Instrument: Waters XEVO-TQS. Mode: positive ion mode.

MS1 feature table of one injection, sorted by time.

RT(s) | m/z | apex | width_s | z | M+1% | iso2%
28 | 148.218 | 1.7e6 | 45 | - | - | -
30 | 129.647 | 3.4e6 | 47 | - | - | -
30 | 158.912 | 2.3e6 | 20 | - | - | -
30 | 189.074 | 2.1e6 | 39 | - | - | -
30 | 292.872 | 2.1e6 | 43 | - | - | -
30 | 173.897 | 1.9e6 | 29 | - | - | -
30 | 95.193 | 1.4e6 | 18 | - | - | -
32 | 181.902 | 2.4e6 | 22 | - | - | -
32 | 150.331 | 2.2e6 | 12 | - | - | -
32 | 131.952 | 2.0e6 | 14 | - | - | -
32 | 129.583 | 2.0e6 | 41 | - | - | -
32 | 293.256 | 1.7e6 | 27 | - | - | -
32 | 87.444 | 1.7e6 | 16 | - | - | -
32 | 69.704 | 1.4e6 | 12 | - | - | -
34 | 127.918 | 2.5e6 | 12 | - | - | -
34 | 145.465 | 2.3e6 | 18 | - | - | -
34 | 159.105 | 2.3e6 | 27 | - | - | -
34 | 133.041 | 2.2e6 | 45 | - | - | -
34 | 138.804 | 2.0e6 | 33 | - | - | -
36 | 75.276 | 2.2e6 | 24 | - | - | -
36 | 74.700 | 2.2e6 | 16 | - | - | -
38 | 113.893 | 2.4e6 | 24 | - | - | -
38 | 85.971 | 2.2e6 | 39 | - | - | -
38 | 84.626 | 2.1e6 | 14 | - | - | -
38 | 85.907 | 2.1e6 | 29 | - | - | -
38 | 113.765 | 2.0e6 | 12 | - | - | -
38 | 118.888 | 1.9e6 | 22 | - | - | -
38 | 69.320 | 1.3e6 | 18 | - | - | -
40 | 195.029 | 2.4e6 | 45 | - | - | -
40 | 158.720 | 2.1e6 | 37 | - | - | -
40 | 222.884 | 2.0e6 | 22 | - | - | -
40 | 235.307 | 1.8e6 | 18 | - | - | -
40 | 128.494 | 1.6e6 | 14 | - | - | -
40 | 119.080 | 1.6e6 | 18 | - | - | -
42 | 142.967 | 2.2e6 | 20 | - | - | -
42 | 131.888 | 2.1e6 | 22 | - | - | -
42 | 126.701 | 1.8e6 | 18 | - | - | -
42 | 140.982 | 1.8e6 | 20 | - | - | -
42 | 98.139 | 1.3e6 | 18 | - | - | -
42 | 138.676 | 1.2e6 | 22 | - | - | -
44 | 85.715 | 2.9e6 | 14 | - | - | -
44 | 293.000 | 2.9e6 | 10 | - | - | -
44 | 128.110 | 2.0e6 | 20 | - | - | -
44 | 147.834 | 1.8e6 | 29 | - | - | -
44 | 293.192 | 1.6e6 | 24 | - | - | -
44 | 143.351 | 1.5e6 | 20 | - | - | -
44 | 178.892 | 1.5e6 | 8 | - | - | -
46 | 141.046 | 2.1e6 | 29 | - | - | -
46 | 198.999 | 1.9e6 | 24 | - | - | -
48 | 86.291 | 2.3e6 | 41 | - | - | -
48 | 112.676 | 2.0e6 | 29 | - | - | -
48 | 179.276 | 2.0e6 | 24 | - | - | -
48 | 177.611 | 1.9e6 | 20 | - | - | -
48 | 146.041 | 1.6e6 | 20 | - | - | -
50 | 133.169 | 2.7e6 | 10 | - | - | -
50 | 349.154 | 2.6e6 | 20 | - | - | -
50 | 134.194 | 2.4e6 | 41 | - | - | -
50 | 126.829 | 2.4e6 | 14 | - | - | -
50 | 132.273 | 2.2e6 | 27 | - | - | -
50 | 132.208 | 1.9e6 | 14 | - | - | -
50 | 85.779 | 1.7e6 | 14 | - | - | -
52 | 130.415 | 2.5e6 | 20 | - | - | -
52 | 132.913 | 1.9e6 | 37 | - | - | -
52 | 234.731 | 1.7e6 | 16 | - | - | -
54 | 119.144 | 2.2e6 | 18 | - | - | -
56 | 158.977 | 2.4e6 | 43 | - | - | -
56 | 224.549 | 2.4e6 | 47 | - | - | -
56 | 113.893 | 2.2e6 | 12 | - | - | -
56 | 116.263 | 2.1e6 | 16 | - | - | -
56 | 221.347 | 1.6e6 | 14 | - | - | -
56 | 348.833 | 1.4e6 | 12 | - | - | -
58 | 111.396 | 2.6e6 | 20 | - | - | -
58 | 127.085 | 2.6e6 | 49 | - | - | -
58 | 115.878 | 2.6e6 | 65 | - | - | -
58 | 225.125 | 1.9e6 | 29 | - | - | -
58 | 115.814 | 1.9e6 | 16 | - | - | -
58 | 87.508 | 1.9e6 | 22 | - | - | -
60 | 69.320 | 2.6e6 | 14 | - | - | -
62 | 102.302 | 5.3e6 | 73 | - | - | -
62 | 142.903 | 3.0e6 | 73 | - | - | -
62 | 158.912 | 2.4e6 | 29 | - | - | -
62 | 86.227 | 2.3e6 | 77 | - | - | -
62 | 182.286 | 2.3e6 | 20 | - | - | -
64 | 75.020 | 2.5e6 | 14 | - | - | -
64 | 140.854 | 2.3e6 | 12 | - | - | -
64 | 118.952 | 2.0e6 | 31 | - | - | -
66 | 112.740 | 3.1e6 | 41 | - | - | -
66 | 193.812 | 2.3e6 | 18 | - | - | -
66 | 143.287 | 1.7e6 | 16 | - | - | -
68 | 161.474 | 3.3e6 | 29 | - | - | -
68 | 296.073 | 3.0e6 | 29 | - | - | -
68 | 100.701 | 2.8e6 | 20 | - | - | -
68 | 222.628 | 2.7e6 | 49 | - | - | -
68 | 128.686 | 2.6e6 | 22 | - | - | -
68 | 222.436 | 2.4e6 | 43 | - | - | -
70 | 145.465 | 3.3e6 | 33 | - | - | -
70 | 116.199 | 2.2e6 | 37 | - | - | -
70 | 157.952 | 2.2e6 | 12 | - | - | -
70 | 160.193 | 2.0e6 | 20 | - | - | -
70 | 222.564 | 2.0e6 | 14 | - | - | -
72 | 223.717 | 8.4e6 | 41 | - | - | -
72 | 223.140 | 3.2e6 | 22 | - | - | -
72 | 280.450 | 2.7e6 | 22 | - | - | -
72 | 296.265 | 2.6e6 | 16 | - | - | -
72 | 193.876 | 2.4e6 | 37 | - | - | -
72 | 113.637 | 2.2e6 | 35 | - | - | -
74 | 220.963 | 5.2e6 | 43 | - | - | -
74 | 221.091 | 4.2e6 | 35 | - | - | -
74 | 295.817 | 4.0e6 | 22 | - | - | -
74 | 222.948 | 2.9e6 | 33 | - | - | -
74 | 222.820 | 2.9e6 | 16 | - | - | -
74 | 295.945 | 2.8e6 | 41 | - | - | -
74 | 296.137 | 2.8e6 | 27 | - | - | -
74 | 182.158 | 2.6e6 | 51 | - | - | -
74 | 116.903 | 2.6e6 | 49 | - | - | -
74 | 295.625 | 2.5e6 | 33 | - | - | -
74 | 222.756 | 2.4e6 | 29 | - | - | -
74 | 84.562 | 2.4e6 | 24 | - | - | -
74 | 115.686 | 2.3e6 | 16 | - | - | -
74 | 99.484 | 2.1e6 | 22 | - | - | -
76 | 223.781 | 6.7e6 | 53 | - | - | -
76 | 127.662 | 5.9e6 | 47 | - | - | -
76 | 220.643 | 4.8e6 | 63 | - | - | -
76 | 220.771 | 4.7e6 | 59 | - | - | -
76 | 220.835 | 4.5e6 | 22 | - | - | -
76 | 221.155 | 4.3e6 | 49 | - | - | -
76 | 295.753 | 4.1e6 | 24 | - | - | -
76 | 221.219 | 4.0e6 | 75 | - | - | -
76 | 220.579 | 3.9e6 | 31 | - | - | -
76 | 220.707 | 3.4e6 | 49 | - | - | -
76 | 127.277 | 3.3e6 | 22 | - | - | -
76 | 296.329 | 3.2e6 | 16 | - | - | -
76 | 295.881 | 3.2e6 | 27 | - | - | -
76 | 295.689 | 3.0e6 | 24 | - | - | -
76 | 124.908 | 2.8e6 | 24 | - | - | -
76 | 149.627 | 2.7e6 | 35 | - | - | -
76 | 179.020 | 2.4e6 | 12 | - | - | -
76 | 142.711 | 2.3e6 | 12 | - | - | -
76 | 179.148 | 2.2e6 | 24 | - | - | -
79 | 130.159 | 4.4e6 | 73 | - | - | -
79 | 150.395 | 2.9e6 | 27 | - | - | -
79 | 98.011 | 2.8e6 | 20 | - | - | -
79 | 115.942 | 2.3e6 | 35 | - | - | -
81 | 224.421 | 5.5e6 | 47 | - | - | -
81 | 150.139 | 4.2e6 | 139 | - | - | -
81 | 101.533 | 4.0e6 | 16 | - | - | -
81 | 86.035 | 3.7e6 | 45 | - | - | -
81 | 133.873 | 3.7e6 | 73 | - | - | -
81 | 128.558 | 3.3e6 | 14 | - | - | -
81 | 129.711 | 3.1e6 | 47 | - | - | -
81 | 86.099 | 2.9e6 | 39 | - | - | -
81 | 85.971 | 2.6e6 | 14 | - | - | -
81 | 83.538 | 2.4e6 | 45 | - | - | -
83 | 224.357 | 7.4e6 | 47 | - | - | -
83 | 134.194 | 5.6e6 | 20 | - | - | -
83 | 113.765 | 5.0e6 | 49 | - | - | -
83 | 134.130 | 4.3e6 | 53 | - | - | -
83 | 101.213 | 4.2e6 | 122 | - | - | -
83 | 101.277 | 3.9e6 | 82 | - | - | -
83 | 177.547 | 3.4e6 | 16 | - | - | -
83 | 86.163 | 3.3e6 | 22 | - | - | -
83 | 131.952 | 2.9e6 | 16 | - | - | -
83 | 110.563 | 2.7e6 | 14 | - | - | -
83 | 132.144 | 2.5e6 | 16 | - | - | -
83 | 182.030 | 2.2e6 | 12 | - | - | -
85 | 223.973 | 7.5e6 | 57 | - | - | -
85 | 224.229 | 7.2e6 | 49 | - | - | -
85 | 224.101 | 7.0e6 | 59 | - | - | -
85 | 84.882 | 5.5e6 | 57 | - | - | -
85 | 223.653 | 4.5e6 | 77 | - | - | -
85 | 178.508 | 4.2e6 | 94 | - | - | -
85 | 296.009 | 4.0e6 | 35 | - | - | -
85 | 133.617 | 3.6e6 | 61 | - | - | -
85 | 127.085 | 3.4e6 | 27 | - | - | -
85 | 178.572 | 3.3e6 | 43 | - | - | -
85 | 181.902 | 3.3e6 | 39 | - | - | -
85 | 112.100 | 3.2e6 | 12 | - | - | -
85 | 125.228 | 3.2e6 | 14 | - | - | -
85 | 170.631 | 3.0e6 | 16 | - | - | -
85 | 125.036 | 2.8e6 | 20 | - | - | -
85 | 223.268 | 2.8e6 | 24 | - | - | -
85 | 124.075 | 2.7e6 | 31 | - | - | -
85 | 87.572 | 2.7e6 | 22 | - | - | -
85 | 85.267 | 2.7e6 | 22 | - | - | -
85 | 296.201 | 2.6e6 | 29 | - | - | -
85 | 117.031 | 2.5e6 | 57 | - | - | -
85 | 70.089 | 2.2e6 | 10 | - | - | -
87 | 223.845 | 7.5e6 | 47 | - | - | -
87 | 114.149 | 6.0e6 | 63 | - | - | -
87 | 114.085 | 5.9e6 | 43 | - | - | -
87 | 125.805 | 5.8e6 | 27 | - | - | -
87 | 84.690 | 5.7e6 | 27 | - | - | -
87 | 134.066 | 5.3e6 | 45 | - | - | -
87 | 134.002 | 5.2e6 | 43 | - | - | -
87 | 113.893 | 5.2e6 | 55 | - | - | -
87 | 134.258 | 4.4e6 | 24 | - | - | -
87 | 131.504 | 3.6e6 | 24 | - | - | -
87 | 126.829 | 3.5e6 | 22 | - | - | -
87 | 143.159 | 3.5e6 | 31 | - | - | -
87 | 148.730 | 3.3e6 | 20 | - | - | -
87 | 134.386 | 3.1e6 | 22 | - | - | -
87 | 126.445 | 2.9e6 | 12 | - | - | -
87 | 118.376 | 2.8e6 | 29 | - | - | -
87 | 83.153 | 2.4e6 | 14 | - | - | -
87 | 127.341 | 2.3e6 | 20 | - | - | -
89 | 239.085 | 9.9e6 | 12 | - | - | -
89 | 238.957 | 8.7e6 | 10 | - | - | -
89 | 86.996 | 8.7e6 | 47 | - | - | -
89 | 86.740 | 7.3e6 | 20 | - | - | -
89 | 239.149 | 7.1e6 | 12 | - | - | -
89 | 224.293 | 7.0e6 | 65 | - | - | -
89 | 238.701 | 6.9e6 | 12 | - | - | -
89 | 100.701 | 5.3e6 | 37 | - | - | -
89 | 133.745 | 4.6e6 | 45 | - | - | -
89 | 133.809 | 4.2e6 | 43 | - | - | -
89 | 134.322 | 3.7e6 | 61 | - | - | -
89 | 142.263 | 3.2e6 | 29 | - | - | -
89 | 222.884 | 3.1e6 | 37 | - | - | -
89 | 139.189 | 3.0e6 | 18 | - | - | -
89 | 129.647 | 3.0e6 | 12 | - | - | -
89 | 143.223 | 2.5e6 | 16 | - | - | -
89 | 97.242 | 2.5e6 | 12 | - | - | -
91 | 238.829 | 1.1e7 | 10 | - | - | -
91 | 87.060 | 1.0e7 | 37 | - | - | -
91 | 239.213 | 1.0e7 | 14 | - | - | -
91 | 238.893 | 9.7e6 | 10 | - | - | -
91 | 239.341 | 9.4e6 | 8 | - | - | -
91 | 239.277 | 8.9e6 | 12 | - | - | -
91 | 238.765 | 8.5e6 | 18 | - | - | -
91 | 239.021 | 8.0e6 | 14 | - | - | -
91 | 239.469 | 7.7e6 | 6 | - | - | -
91 | 86.676 | 7.1e6 | 39 | - | - | -
91 | 87.316 | 6.6e6 | 61 | - | - | -
91 | 238.637 | 6.0e6 | 16 | - | - | -
91 | 87.380 | 5.8e6 | 41 | - | - | -
91 | 239.405 | 5.5e6 | 14 | - | - | -
91 | 114.277 | 5.2e6 | 33 | - | - | -
91 | 171.336 | 4.6e6 | 47 | - | - | -
91 | 178.892 | 3.7e6 | 18 | - | - | -
91 | 143.031 | 3.4e6 | 43 | - | - | -
91 | 143.095 | 3.1e6 | 22 | - | - | -
91 | 101.405 | 3.0e6 | 20 | - | - | -
91 | 133.553 | 2.8e6 | 14 | - | - | -
91 | 142.967 | 2.8e6 | 29 | - | - | -
91 | 116.967 | 2.7e6 | 33 | - | - | -
91 | 85.907 | 2.5e6 | 16 | - | - | -
91 | 117.607 | 2.2e6 | 59 | - | - | -
93 | 125.869 | 6.1e6 | 47 | - | - | -
93 | 114.341 | 4.3e6 | 55 | - | - | -
93 | 128.430 | 3.6e6 | 22 | - | - | -
93 | 133.681 | 3.5e6 | 57 | - | - | -
93 | 126.957 | 3.3e6 | 29 | - | - | -
93 | 128.494 | 3.2e6 | 35 | - | - | -
93 | 149.307 | 3.2e6 | 29 | - | - | -
93 | 179.084 | 3.1e6 | 47 | - | - | -
93 | 148.666 | 2.8e6 | 82 | - | - | -
93 | 139.125 | 2.7e6 | 20 | - | - | -
95 | 226.918 | 1.1e8 | 8 | - | - | -
95 | 227.367 | 1.1e8 | 8 | - | - | -
95 | 226.854 | 1.1e8 | 8 | - | - | -
95 | 227.303 | 1.1e8 | 8 | - | - | -
95 | 227.431 | 9.9e7 | 8 | - | - | -
95 | 226.790 | 8.9e7 | 8 | - | - | -
95 | 227.495 | 7.9e7 | 8 | - | - | -
95 | 226.726 | 7.9e7 | 8 | - | - | -
95 | 226.662 | 6.2e7 | 8 | - | - | -
95 | 227.559 | 5.0e7 | 8 | - | - | -
95 | 226.598 | 3.2e7 | 8 | - | - | -
95 | 227.623 | 2.7e7 | 8 | - | - | -
95 | 227.687 | 1.9e7 | 8 | - | - | -
95 | 228.199 | 1.9e7 | 8 | - | - | -
95 | 228.007 | 1.7e7 | 10 | - | - | -
95 | 228.263 | 1.7e7 | 8 | - | - | -
95 | 228.071 | 1.7e7 | 12 | - | - | -
95 | 227.943 | 1.5e7 | 8 | - | - | -
95 | 228.391 | 1.5e7 | 12 | - | - | -
95 | 228.327 | 1.4e7 | 8 | - | - | -
95 | 228.135 | 1.4e7 | 8 | - | - | -
95 | 227.879 | 1.4e7 | 10 | - | - | -
95 | 227.751 | 1.4e7 | 8 | - | - | -
95 | 228.519 | 1.1e7 | 6 | - | - | -
95 | 228.455 | 1.0e7 | 6 | - | - | -
95 | 223.909 | 8.6e6 | 65 | - | - | -
95 | 113.829 | 4.6e6 | 59 | - | - | -
95 | 97.178 | 3.2e6 | 67 | - | - | -
95 | 97.050 | 3.1e6 | 37 | - | - | -
95 | 133.105 | 2.8e6 | 18 | - | - | -
97 | 224.037 | 8.3e6 | 67 | - | - | -
97 | 113.957 | 5.6e6 | 98 | - | - | -
97 | 114.213 | 5.2e6 | 65 | - | - | -
97 | 170.887 | 4.8e6 | 126 | - | - | -
97 | 223.589 | 4.6e6 | 57 | - | - | -
97 | 123.947 | 3.9e6 | 14 | - | - | -
97 | 101.341 | 3.7e6 | 77 | - | - | -
97 | 122.154 | 3.1e6 | 16 | - | - | -
97 | 114.405 | 2.8e6 | 27 | - | - | -
97 | 194.325 | 2.7e6 | 16 | - | - | -
97 | 179.212 | 2.3e6 | 35 | - | - | -
99 | 282.883 | 1.2e7 | 8 | - | - | -
99 | 283.267 | 1.2e7 | 6 | - | - | -
99 | 282.691 | 1.1e7 | 6 | - | - | -
99 | 283.139 | 1.1e7 | 12 | - | - | -
99 | 283.395 | 8.7e6 | 8 | - | - | -
99 | 125.933 | 7.2e6 | 24 | - | - | -
99 | 194.773 | 5.9e6 | 27 | - | - | -
99 | 85.010 | 5.7e6 | 57 | - | - | -
99 | 195.093 | 5.5e6 | 47 | - | - | -
99 | 83.794 | 5.3e6 | 12 | - | - | -
99 | 84.754 | 5.0e6 | 96 | - | - | -
99 | 195.285 | 5.0e6 | 49 | - | - | -
99 | 84.050 | 4.6e6 | 12 | - | - | -
99 | 113.317 | 4.4e6 | 75 | - | - | -
99 | 194.837 | 4.3e6 | 59 | - | - | -
99 | 194.901 | 4.3e6 | 63 | - | - | -
99 | 168.902 | 4.0e6 | 16 | - | - | -
99 | 97.947 | 3.7e6 | 45 | - | - | -
99 | 139.829 | 3.3e6 | 22 | - | - | -
99 | 112.676 | 3.1e6 | 39 | - | - | -
99 | 223.204 | 2.7e6 | 14 | - | - | -
99 | 109.090 | 2.7e6 | 29 | - | - | -
99 | 139.061 | 2.7e6 | 12 | - | - | -
101 | 130.736 | 1.8e7 | 27 | - | - | -
101 | 283.011 | 1.3e7 | 10 | - | - | -
101 | 283.075 | 1.3e7 | 8 | - | - | -
101 | 282.819 | 1.1e7 | 8 | - | - | -
101 | 130.543 | 1.0e7 | 33 | - | - | -
101 | 282.947 | 9.6e6 | 8 | - | - | -
101 | 283.203 | 8.7e6 | 8 | - | - | -
101 | 127.790 | 8.4e6 | 75 | - | - | -
101 | 126.253 | 6.6e6 | 35 | - | - | -
101 | 126.061 | 6.3e6 | 61 | - | - | -
101 | 149.883 | 5.8e6 | 37 | - | - | -
101 | 84.946 | 5.1e6 | 75 | - | - | -
101 | 195.221 | 5.1e6 | 20 | - | - | -
101 | 195.349 | 4.9e6 | 37 | - | - | -
101 | 194.645 | 4.6e6 | 27 | - | - | -
101 | 150.331 | 4.4e6 | 98 | - | - | -
101 | 194.709 | 4.3e6 | 37 | - | - | -
101 | 98.075 | 3.8e6 | 31 | - | - | -
101 | 99.100 | 3.8e6 | 18 | - | - | -
101 | 141.814 | 3.6e6 | 18 | - | - | -
101 | 124.139 | 3.6e6 | 12 | - | - | -
101 | 141.174 | 3.5e6 | 24 | - | - | -
101 | 176.971 | 3.1e6 | 8 | - | - | -
101 | 194.517 | 2.9e6 | 18 | - | - | -
101 | 139.701 | 2.5e6 | 18 | - | - | -
103 | 130.928 | 2.4e7 | 16 | - | - | -
103 | 130.992 | 2.4e7 | 14 | - | - | -
103 | 131.056 | 2.2e7 | 10 | - | - | -
103 | 131.120 | 2.1e7 | 18 | - | - | -
103 | 130.864 | 2.0e7 | 33 | - | - | -
103 | 131.184 | 1.9e7 | 18 | - | - | -
103 | 131.248 | 1.6e7 | 43 | - | - | -
103 | 110.819 | 1.4e7 | 33 | - | - | -
103 | 150.267 | 6.7e6 | 18 | - | - | -
103 | 149.819 | 6.1e6 | 35 | - | - | -
103 | 150.075 | 5.8e6 | 90 | - | - | -
103 | 149.947 | 5.2e6 | 188 | - | - | -
103 | 149.755 | 4.8e6 | 33 | - | - | -
103 | 195.157 | 4.8e6 | 51 | - | - | -
103 | 195.029 | 4.5e6 | 43 | - | - | -
103 | 221.027 | 4.4e6 | 137 | - | - | -
103 | 109.154 | 4.1e6 | 10 | - | - | -
103 | 235.755 | 3.7e6 | 94 | - | - | -
103 | 236.267 | 3.3e6 | 49 | - | - | -
103 | 328.216 | 3.2e6 | 16 | - | - | -
103 | 176.715 | 3.1e6 | 24 | - | - | -
103 | 132.849 | 3.0e6 | 37 | - | - | -
103 | 98.203 | 2.9e6 | 59 | - | - | -
103 | 140.085 | 2.5e6 | 16 | - | - | -
105 | 87.252 | 1.1e7 | 43 | - | - | -
105 | 87.188 | 1.1e7 | 39 | - | - | -
105 | 86.804 | 1.0e7 | 35 | - | - | -
105 | 194.965 | 5.3e6 | 53 | - | - | -
105 | 86.548 | 5.0e6 | 61 | - | - | -
105 | 129.135 | 4.2e6 | 86 | - | - | -
105 | 150.011 | 4.1e6 | 143 | - | - | -
105 | 87.444 | 4.0e6 | 41 | - | - | -
105 | 142.199 | 3.7e6 | 20 | - | - | -
105 | 199.319 | 2.8e6 | 24 | - | - | -
105 | 100.637 | 2.7e6 | 27 | - | - | -
105 | 178.828 | 2.5e6 | 33 | - | - | -
105 | 328.280 | 2.5e6 | 14 | - | - | -
107 | 126.189 | 6.8e6 | 24 | - | - | -
107 | 127.598 | 5.0e6 | 33 | - | - | -
107 | 113.701 | 4.4e6 | 124 | - | - | -
107 | 327.704 | 3.6e6 | 27 | - | - | -
107 | 125.612 | 3.5e6 | 22 | - | - | -
107 | 73.547 | 3.4e6 | 51 | - | - | -
107 | 221.668 | 3.1e6 | 10 | - | - | -
107 | 150.395 | 3.1e6 | 16 | - | - | -
107 | 328.088 | 2.9e6 | 29 | - | - | -
107 | 327.768 | 2.8e6 | 14 | - | - | -
107 | 108.834 | 2.7e6 | 16 | - | - | -
107 | 179.276 | 2.2e6 | 18 | - | - | -
109 | 344.287 | 2.0e7 | 6 | - | - | -
109 | 344.031 | 1.9e7 | 10 | - | - | -
109 | 327.576 | 6.9e6 | 16 | - | - | -
109 | 127.726 | 5.8e6 | 65 | - | - | -
109 | 327.832 | 4.6e6 | 24 | - | - | -
